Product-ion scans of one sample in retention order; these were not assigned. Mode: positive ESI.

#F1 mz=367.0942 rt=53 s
116.941/6
141.059/5
149.091/8
175.163/8
191.193/9
193.165/6
207.763/14
242.098/5
255.255/13
264.194/7
267.182/9
269.098/22
279.185/12
284.829/18
297.182/5
306.116/5
307.086/16
308.102/13
309.042/100
311.205/6
322.968/6
331.317/5
340.041/26
340.979/6
341.700/6
346.928/8
349.118/21
349.941/7

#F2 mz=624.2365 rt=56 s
206.933/10
221.094/73
236.186/5
239.112/16
280.048/3
280.983/11
293.779/11
295.050/49
357.161/3
369.119/100
426.096/4
443.135/20
493.658/5
503.848/5
506.083/5
506.772/8
517.070/9
522.942/7
525.796/5
536.112/3
537.074/4
560.846/12
578.143/4
579.784/10
606.052/33
607.179/87
612.257/17

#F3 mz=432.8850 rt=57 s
109.008/3
127.067/4
128.926/4
141.098/4
209.024/10
210.997/11
212.944/4
253.114/3
265.158/5
275.156/6
289.106/9
293.192/5
313.158/13
318.878/7
320.900/100
322.097/18
322.920/79
330.798/5
344.190/5
345.170/11
359.314/6
360.265/6
369.154/8
389.233/13
397.021/3
398.295/3
415.210/20
416.182/7

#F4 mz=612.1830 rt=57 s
221.117/2
222.076/2
255.027/3
281.073/17
283.022/8
297.053/2
306.223/4
355.049/75
356.034/50
357.079/100
357.711/4
371.161/6
373.386/7
399.175/4
415.196/2
417.139/3
489.292/3
516.358/3
553.006/6
555.415/5
567.399/6
579.123/9
589.983/4
593.200/6
593.822/5
595.164/9

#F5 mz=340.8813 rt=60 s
78.981/5
97.061/8
154.155/5
167.091/5
169.175/8
174.986/20
204.243/8
209.107/10
213.100/3
222.904/3
229.266/7
258.259/19
264.982/6
281.213/8
283.048/4
296.861/5
299.095/9
321.184/14
322.865/100
325.068/14
326.047/4

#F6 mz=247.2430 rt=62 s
69.053/7
104.957/11
108.069/7
121.048/65
123.088/31
124.051/100
135.095/67
137.051/14
139.069/13
143.910/12
149.149/50
151.112/12
153.075/9
163.140/64
165.106/29
177.139/47
178.018/6
180.182/24
190.234/6
191.104/51
200.914/13
205.804/28
217.085/6
219.085/5
220.141/7
229.160/40

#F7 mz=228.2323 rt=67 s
85.017/9
88.115/10
97.026/8
126.983/29
135.103/5
136.974/12
154.983/13
164.936/6
169.070/29
169.919/20
182.099/9
183.827/7
193.246/91
209.181/20
210.077/100
211.017/66

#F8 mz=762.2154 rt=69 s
222.019/9
281.051/35
281.940/14
283.173/86
284.132/8
285.004/8
300.102/11
300.909/9
340.871/10
342.958/15
356.109/10
356.918/9
417.073/7
429.269/21
431.096/31
432.038/14
433.089/12
445.322/7
505.115/46
507.150/40
577.635/100
703.288/10
704.601/11
718.097/27
740.909/18
744.652/8
745.422/16
747.811/21

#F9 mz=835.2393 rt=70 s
281.248/5
282.055/8
283.076/7
284.147/9
300.122/4
341.169/6
355.149/25
356.143/32
357.142/34
358.244/22
376.221/4
429.216/6
504.253/14
505.240/5
506.206/10
635.743/4
649.714/26
650.706/8
668.853/7
693.910/3
733.509/6
734.625/11
747.639/54
748.608/100
751.227/5
773.156/5
804.373/9
817.844/9

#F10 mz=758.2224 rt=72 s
147.066/15
149.045/52
207.030/8
221.084/51
225.043/27
238.974/5
239.096/10
266.996/6
281.051/100
285.008/7
299.062/71
314.737/6
326.966/14
327.318/5
338.233/5
341.018/84
344.977/11
355.072/49
359.029/47
415.036/59
429.096/13
475.006/9
488.460/5
501.980/5
692.281/6

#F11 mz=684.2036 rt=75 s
117.002/4
147.065/7
149.045/24
151.185/4
171.146/4
197.970/5
207.032/7
221.084/53
223.064/7
225.043/31
239.096/9
266.999/11
281.053/16
285.011/17
299.063/15
312.070/4
341.018/100
342.169/5
355.070/65
359.029/85
389.824/4
400.982/14
418.995/6
429.088/39
499.789/4
645.194/5

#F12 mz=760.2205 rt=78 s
184.016/6
221.064/9
265.034/6
281.011/55
282.047/33
283.064/28
298.893/25
300.137/12
301.070/15
341.035/8
343.007/14
355.141/12
356.141/5
357.171/9
361.086/6
417.255/7
429.118/23
430.105/23
431.168/31
503.238/37
504.200/24
505.167/100
633.692/4
696.829/4
716.809/7
741.803/10
743.164/17
751.674/6

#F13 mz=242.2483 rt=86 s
88.114/16
109.078/7
110.958/8
134.094/12
135.037/3
169.184/12
181.839/5
182.899/4
183.998/4
195.074/12
197.953/28
199.059/5
200.120/6
214.168/7
224.123/100
225.121/73

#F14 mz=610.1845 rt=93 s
149.046/10
196.029/4
214.009/3
221.085/33
239.095/6
267.000/15
281.051/21
284.914/4
285.011/17
299.061/13
321.856/4
324.128/5
326.969/4
355.070/100
400.986/10
415.036/13
418.998/6
526.398/3

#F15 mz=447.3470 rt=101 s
83.106/7
85.105/13
99.022/17
140.980/57
282.272/3
286.248/3
288.101/12
289.072/100
307.091/33
327.876/4
339.423/5
342.958/6
351.793/3
359.119/4
360.847/2
362.962/7
384.262/2
387.185/4
388.163/4
401.369/4
420.709/4
422.074/2
428.861/32
430.012/17
431.144/85

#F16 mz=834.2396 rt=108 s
220.977/3
239.179/3
267.056/4
268.016/3
283.141/7
355.132/62
356.134/17
357.108/31
429.154/5
430.095/4
431.086/12
503.238/3
504.180/9
505.238/11
521.193/3
550.399/4
559.218/3
579.116/3
634.766/3
649.703/7
718.441/7
746.605/11
747.664/100
749.341/6
776.040/3
790.471/4
816.879/3
825.654/3

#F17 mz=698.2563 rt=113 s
207.111/5
221.085/65
223.191/2
224.971/4
239.020/10
281.009/11
295.136/72
369.241/100
371.363/6
426.856/4
443.262/19
451.463/2
462.411/3
504.415/2
517.270/5
590.978/5
600.133/5
613.387/5
625.780/4
628.996/3
637.033/6
638.319/11
641.042/10
680.287/26
681.358/56

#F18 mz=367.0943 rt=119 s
128.837/4
130.995/3
157.003/4
179.189/5
206.904/6
218.256/5
227.154/15
237.213/3
264.850/4
266.965/5
269.217/11
269.961/4
280.272/9
287.037/3
293.215/9
295.011/7
304.146/6
305.347/6
307.150/12
309.005/100
322.931/15
324.366/6
326.926/6
340.167/42
341.125/3
348.186/4
349.139/77
349.991/5

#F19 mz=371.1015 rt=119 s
109.108/4
124.989/7
129.021/17
147.038/22
207.233/3
226.921/3
241.246/32
253.185/4
259.271/59
286.967/6
288.965/6
297.353/3
311.121/6
312.196/7
313.089/2
326.191/7
329.827/3
349.237/9
353.375/22
354.251/6
355.178/100
362.801/9

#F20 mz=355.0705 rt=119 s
103.112/10
104.016/8
125.019/4
135.125/3
176.188/6
183.103/8
191.185/13
213.028/8
225.169/20
226.114/5
249.967/24
267.082/100
268.191/12
270.909/11
281.261/8
292.007/9
295.103/14
297.288/10
309.243/5
310.925/34
337.137/48
339.197/6

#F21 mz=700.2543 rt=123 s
206.949/7
221.096/55
223.000/19
239.052/5
280.920/10
283.050/9
295.113/19
297.081/27
369.156/20
370.200/11
371.162/60
443.112/7
445.210/37
515.523/4
518.274/13
519.228/13
596.132/8
601.582/7
602.805/2
618.764/3
619.530/13
637.930/16
657.638/8
665.196/5
682.493/34
683.286/100

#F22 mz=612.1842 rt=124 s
208.217/3
221.138/2
223.031/5
286.998/6
299.046/7
355.181/44
356.151/17
357.064/100
371.250/4
373.208/8
408.383/6
409.270/2
487.078/5
491.150/4
527.037/2
531.298/3
552.805/5
571.012/3
572.063/3
579.059/3
592.528/3
594.209/3
595.136/10
596.302/3

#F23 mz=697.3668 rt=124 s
172.973/10
173.851/9
323.278/39
340.279/28
355.330/15
369.091/11
391.196/6
394.276/6
565.828/14
591.254/12
599.551/27
613.029/5
633.769/6
637.725/22
644.491/23
653.095/15
678.962/60
680.352/100

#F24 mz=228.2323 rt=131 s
88.076/11
113.990/4
118.945/5
136.183/10
144.087/5
166.170/9
169.111/16
170.219/5
187.169/11
193.106/100
210.266/56
211.170/94
211.840/6

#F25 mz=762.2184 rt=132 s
208.959/8
221.007/8
268.016/17
281.048/55
282.041/7
282.984/27
284.996/7
342.059/18
342.923/17
344.187/9
361.010/8
416.235/7
418.293/12
429.245/15
431.064/26
432.108/15
433.078/9
504.279/39
505.163/69
506.146/6
577.636/100
603.843/13
654.938/8
659.018/8
676.766/16
722.456/6
745.186/8
753.968/12

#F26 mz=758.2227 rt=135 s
147.066/17
149.045/47
207.031/7
221.084/49
225.043/19
239.095/11
281.051/100
285.011/5
295.102/7
299.062/75
341.017/57
343.926/5
344.976/7
355.070/52
359.029/48
398.206/6
405.800/4
415.037/75
429.090/41
472.483/5
474.999/8
503.106/16
644.304/4
731.412/4

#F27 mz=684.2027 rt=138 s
111.049/4
124.087/3
144.090/4
147.066/10
149.045/25
166.036/4
175.025/3
207.032/11
209.007/4
221.085/37
222.918/4
225.043/26
239.095/14
249.070/4
252.804/4
266.998/8
281.051/11
285.009/15
299.061/11
307.852/4
320.004/4
341.018/100
355.070/60
359.029/71
400.984/19
429.089/36
475.006/5

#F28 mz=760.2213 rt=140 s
184.048/5
221.059/7
223.100/5
281.056/70
282.103/15
283.049/32
296.011/5
300.042/14
301.114/8
341.129/11
342.150/5
342.975/12
347.112/4
355.102/8
356.123/4
357.262/4
359.740/10
371.234/4
417.004/8
429.140/19
430.219/26
431.151/40
503.286/28
504.320/33
505.240/100
521.331/6
730.405/5
742.680/22

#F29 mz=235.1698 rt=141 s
128.954/24
136.933/1
179.107/10
187.971/1
209.223/1
221.089/1
235.169/100

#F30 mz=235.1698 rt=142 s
57.052/3
81.044/2
106.014/3
110.881/4
113.108/4
116.094/2
117.047/2
119.135/5
121.032/12
123.133/2
128.928/9
135.088/3
175.097/4
176.144/3
177.164/5
179.019/29
180.110/4
186.020/4
189.169/14
190.079/4
217.193/53
218.133/5
235.171/100

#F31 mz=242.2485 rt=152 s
94.936/3
113.151/13
125.161/6
129.935/3
131.100/6
134.951/3
136.167/3
139.178/2
155.013/3
171.023/5
171.943/9
189.187/4
191.191/10
196.006/5
197.928/4
199.107/22
200.048/9
207.129/5
218.925/2
224.189/21
225.165/100
226.093/3

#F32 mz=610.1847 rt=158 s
93.867/3
102.075/5
128.992/4
139.083/5
149.044/13
166.956/4
176.898/5
221.085/25
239.094/8
266.999/11
281.052/16
285.010/18
299.061/13
319.820/4
355.070/100
399.698/4
400.982/17
415.037/11
448.964/5
564.893/4

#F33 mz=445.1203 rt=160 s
177.034/2
284.798/2
325.094/11
341.101/7
343.193/4
347.144/4
354.271/6
369.345/3
381.383/2
386.857/3
400.874/2
417.324/7
427.106/17
428.162/9
429.198/100
437.277/7

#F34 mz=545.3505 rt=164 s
191.071/18
192.093/43
354.187/11
371.147/16
373.066/12
374.275/13
387.180/11
391.249/12
411.046/23
413.079/12
418.292/16
431.970/16
451.265/13
453.354/14
464.973/19
468.347/23
473.368/10
482.271/13
487.703/23
501.328/18
502.083/11
510.570/11
519.092/23
527.427/64
528.327/11
534.152/30
536.176/35
536.987/100

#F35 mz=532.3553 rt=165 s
319.109/4
375.172/100
376.175/9
431.235/86
432.239/10
487.298/33
488.301/4
532.356/6

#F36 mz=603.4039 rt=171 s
135.021/3
247.243/3
263.312/4
269.331/3
317.204/2
319.387/3
474.324/2
540.429/5
545.406/100
558.427/5
559.626/2
567.325/2
577.594/2
585.523/23
586.476/12
592.522/3
594.511/6
595.366/5

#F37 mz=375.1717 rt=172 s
263.047/45
319.109/100
375.172/59

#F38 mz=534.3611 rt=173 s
356.859/2
375.171/15
376.176/70
377.178/79
418.111/2
431.234/4
432.238/40
433.241/100
488.303/6
489.304/42
532.005/2
534.362/8

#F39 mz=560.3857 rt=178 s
123.098/9
135.995/9
195.027/6
255.161/7
326.192/8
361.374/8
419.375/8
437.356/7
439.338/7
461.458/6
465.125/14
479.352/32
487.411/19
497.292/72
500.472/8
504.072/8
507.076/11
514.399/6
515.373/100
524.507/22
525.395/23
538.011/11
541.779/12
542.513/53
543.313/80
548.779/21
551.731/62
552.475/12

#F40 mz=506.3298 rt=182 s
97.064/3
319.109/2
320.114/9
321.115/7
375.172/13
376.175/63
377.178/100
387.172/4
432.237/16
433.241/52
489.304/14

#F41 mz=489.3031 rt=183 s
319.109/2
320.113/7
321.115/5
375.173/9
376.175/61
377.178/100
432.238/10
433.241/41
489.303/5

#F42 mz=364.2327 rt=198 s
97.075/10
101.037/9
115.085/14
155.122/9
156.986/13
165.080/15
169.169/11
183.108/7
193.143/25
251.121/13
266.292/7
267.214/15
277.286/11
283.215/8
290.212/10
299.124/80
300.136/8
301.218/100
305.186/8
307.194/40
308.139/54
318.378/9
319.250/11
322.328/10
332.242/9
346.251/46
347.255/16
355.806/11

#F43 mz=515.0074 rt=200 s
104.992/32
186.995/100
268.999/49

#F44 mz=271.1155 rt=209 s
118.980/80
128.954/100
147.059/84
152.167/71
265.017/68

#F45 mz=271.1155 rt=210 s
99.026/7
101.022/16
113.095/37
123.087/29
127.021/5
137.068/4
138.967/4
140.142/68
159.159/7
160.017/8
171.113/86
187.169/28
188.065/11
189.124/8
197.168/91
199.006/23
206.105/7
211.232/5
221.101/7
225.271/38
226.226/6
227.080/28
229.067/18
235.203/10
243.245/24
253.165/100
254.180/36
255.714/7

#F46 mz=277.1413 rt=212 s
88.931/6
109.145/5
133.089/10
137.100/16
149.103/6
159.093/5
167.091/7
169.098/9
189.022/6
193.087/16
201.201/5
201.835/5
203.143/35
204.171/7
215.161/26
216.155/19
217.149/11
221.209/23
230.086/10
231.289/9
232.283/5
235.219/64
247.063/13
248.028/9
249.096/4
250.024/4
259.183/100
259.944/17

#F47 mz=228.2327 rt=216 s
88.070/45
97.016/4
111.055/28
123.008/5
130.115/11
131.117/5
138.047/12
149.125/8
154.108/5
154.976/10
168.067/5
170.105/9
172.099/12
174.114/24
180.095/24
193.190/78
198.209/5
199.085/4
200.027/12
210.111/76
211.221/100
212.241/9

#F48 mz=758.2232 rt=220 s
106.091/5
132.098/5
147.066/21
149.045/58
161.977/6
167.055/7
201.893/6
207.035/10
221.085/43
225.042/28
232.202/5
239.094/17
281.051/100
285.009/14
299.063/71
310.978/5
325.897/6
341.019/65
344.978/19
355.070/49
359.030/42
382.062/6
415.037/51
429.088/16
533.750/5

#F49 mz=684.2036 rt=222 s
147.067/10
149.045/26
207.034/7
221.084/50
223.065/6
225.043/23
239.095/14
244.884/5
266.999/8
272.284/4
281.051/15
285.011/21
299.063/7
301.251/6
330.091/4
341.018/100
355.069/73
359.029/68
400.983/21
417.138/5
429.088/40
459.675/4
475.002/6
510.040/4

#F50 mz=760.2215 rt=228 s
226.947/5
281.022/78
282.016/30
283.105/37
298.840/11
300.011/11
341.060/9
343.113/11
355.229/23
356.094/5
357.165/6
373.374/5
415.051/5
429.176/32
430.226/15
431.180/31
460.262/6
503.039/48
504.226/22
505.181/100
533.287/6
640.523/7
663.134/6
674.836/6
684.530/7
740.925/6
742.440/20
743.273/15

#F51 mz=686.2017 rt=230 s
221.086/4
341.137/13
343.126/17
350.315/4
355.154/19
356.093/18
357.187/23
359.176/7
371.110/8
429.144/82
430.210/70
431.182/100
445.191/10
487.351/8
499.335/5
521.292/3
546.355/5
555.109/6
587.548/4
612.108/5
626.218/3
650.210/5
652.899/11
663.908/4
668.232/15
669.495/12
675.603/4
677.619/22

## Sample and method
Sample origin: Homo sapiens
MS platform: LTQ Orbitrap Velos
Study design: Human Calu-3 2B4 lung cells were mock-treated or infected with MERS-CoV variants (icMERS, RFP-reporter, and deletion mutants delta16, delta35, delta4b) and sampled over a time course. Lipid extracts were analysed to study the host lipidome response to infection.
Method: lipidomics, positive mode
Material: Calu-3 2B4 cells
Treatment: MERS-CoV delta16 mutant infection
Time: 18 hours
Project: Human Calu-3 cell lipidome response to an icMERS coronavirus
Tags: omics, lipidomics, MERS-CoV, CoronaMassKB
